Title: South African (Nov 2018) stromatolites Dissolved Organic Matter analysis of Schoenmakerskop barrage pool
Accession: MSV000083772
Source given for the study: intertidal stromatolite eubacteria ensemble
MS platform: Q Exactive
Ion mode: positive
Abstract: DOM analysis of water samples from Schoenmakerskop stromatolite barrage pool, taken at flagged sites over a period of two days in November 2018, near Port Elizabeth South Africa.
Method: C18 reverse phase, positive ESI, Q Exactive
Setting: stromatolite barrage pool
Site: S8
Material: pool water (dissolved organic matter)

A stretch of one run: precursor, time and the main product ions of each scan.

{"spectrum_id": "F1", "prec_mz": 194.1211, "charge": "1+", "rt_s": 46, "ions": [[78.9845,1],[82.9333,2],[96.9951,20],[100.0244,1],[108.9611,2],[115.0057,2],[118.9543,1],[119.9622,1],[120.0111,1],[120.8782,2],[122.0191,1],[130.0165,1],[130.0498,1],[141.9703,5],[142.9781,4],[147.9569,1],[156.9575,1],[170.9730,10],[176.1099,10],[194.1204,100]]}

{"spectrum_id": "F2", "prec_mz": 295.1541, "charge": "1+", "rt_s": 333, "ions": [[81.0700,37],[84.0809,58],[86.0965,97],[93.0699,38],[95.0492,36],[99.0441,52],[107.0854,53],[109.0648,57],[119.0855,45],[123.0804,50],[125.0961,44],[133.1006,38],[135.0803,36],[137.0960,41],[151.0754,37],[161.0961,46],[175.1118,40],[189.0906,41],[189.1272,41],[195.1013,46],[203.1064,41],[213.1271,35],[217.1218,47],[231.1376,83],[235.1318,39],[249.1484,53],[259.1330,63],[277.1430,100]]}

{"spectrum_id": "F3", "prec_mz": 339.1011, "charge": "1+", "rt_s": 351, "ions": [[81.0700,18],[87.0263,30],[93.0698,17],[95.0491,24],[95.0854,22],[97.0647,18],[99.0440,22],[107.0854,27],[109.0648,27],[109.1011,22],[111.0440,31],[111.0803,23],[113.0055,18],[119.0854,20],[123.0802,37],[125.0960,18],[135.0802,19],[149.0960,24],[151.0753,25],[153.0546,18],[202.0530,36],[250.0530,43],[261.1480,20],[275.1280,17],[303.1587,34],[321.1302,26],[321.1688,37],[339.1007,100]]}

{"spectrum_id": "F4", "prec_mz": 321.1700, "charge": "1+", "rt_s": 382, "ions": [[81.0700,23],[84.0809,23],[93.0698,24],[95.0854,24],[99.0440,28],[107.0855,34],[109.0647,33],[109.1011,28],[119.0854,27],[123.0803,24],[133.1010,22],[135.0802,27],[145.1011,22],[149.0961,24],[151.0754,21],[157.1012,22],[159.1168,23],[161.0960,24],[175.1118,22],[187.1117,22],[243.1374,27],[257.1536,29],[261.1484,34],[275.1641,23],[285.1486,38],[303.1246,27],[303.1593,62],[321.1674,100]]}

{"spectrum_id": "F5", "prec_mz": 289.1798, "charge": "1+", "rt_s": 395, "ions": [[95.0855,25],[99.0440,34],[107.0855,23],[109.0648,28],[111.0804,24],[119.0855,29],[133.1012,27],[135.0803,25],[145.1011,33],[149.0963,24],[152.0705,41],[159.1167,24],[161.0960,29],[171.1168,24],[173.0961,26],[187.1117,30],[201.1272,23],[202.0860,29],[213.1274,28],[229.1196,27],[229.1567,23],[231.1378,44],[243.1390,29],[257.1287,54],[271.1042,54],[271.1358,38],[271.1699,57],[289.1835,100]]}

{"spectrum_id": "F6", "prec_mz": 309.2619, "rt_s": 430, "ions": [[81.0700,49],[85.0649,100],[93.0699,52],[95.0491,48],[95.0854,60],[99.0440,42],[105.0695,40],[107.0854,74],[109.0647,57],[109.1011,66],[111.0803,54],[119.0855,54],[121.1011,49],[123.0803,47],[125.0960,48],[133.1010,47],[135.0803,43],[145.1010,51],[151.0754,50],[171.1167,43],[189.1274,43],[231.1380,43],[241.1990,39],[245.1544,41],[273.1843,44],[291.1586,60],[291.1942,73],[309.2606,74]]}

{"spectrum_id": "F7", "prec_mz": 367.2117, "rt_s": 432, "ions": [[81.0700,68],[83.0492,46],[85.0649,77],[93.0698,58],[95.0491,56],[95.0855,100],[97.0647,48],[99.0440,63],[105.0698,48],[107.0855,88],[109.0648,74],[109.1011,77],[111.0803,47],[119.0854,65],[121.1011,67],[123.0803,63],[133.1010,53],[135.0803,55],[145.1010,50],[149.0960,57],[159.1166,51],[161.0958,49],[239.0904,94],[313.1794,47],[331.1902,70],[349.1621,49],[349.2008,65],[367.2084,91]]}

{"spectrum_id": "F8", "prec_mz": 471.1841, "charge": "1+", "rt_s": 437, "ions": [[81.0700,18],[93.0699,27],[95.0491,21],[95.0855,31],[105.0698,22],[107.0854,39],[109.0647,25],[109.1012,25],[111.0804,16],[119.0854,29],[121.1011,22],[123.0802,22],[133.1011,26],[135.0804,19],[145.1011,26],[147.1170,18],[149.0961,21],[157.1010,17],[159.1165,18],[161.0958,19],[173.0962,17],[175.1116,19],[189.1270,16],[213.1279,16],[281.0987,21],[299.1091,17],[453.1795,22],[471.1805,100]]}

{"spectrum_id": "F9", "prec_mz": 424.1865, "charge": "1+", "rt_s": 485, "ions": [[81.0700,6],[93.0699,5],[95.0490,6],[95.0855,7],[105.0698,5],[107.0855,7],[109.0647,5],[109.1011,7],[119.0855,6],[121.1011,6],[123.0803,5],[133.1010,5],[145.1010,6],[149.0959,6],[159.1169,5],[301.1166,10],[343.1898,7],[351.1575,5],[361.2038,6],[364.1648,5],[371.1839,7],[371.2221,5],[383.1826,5],[389.1557,5],[389.1941,12],[406.1710,7],[407.2124,9],[424.1861,100]]}
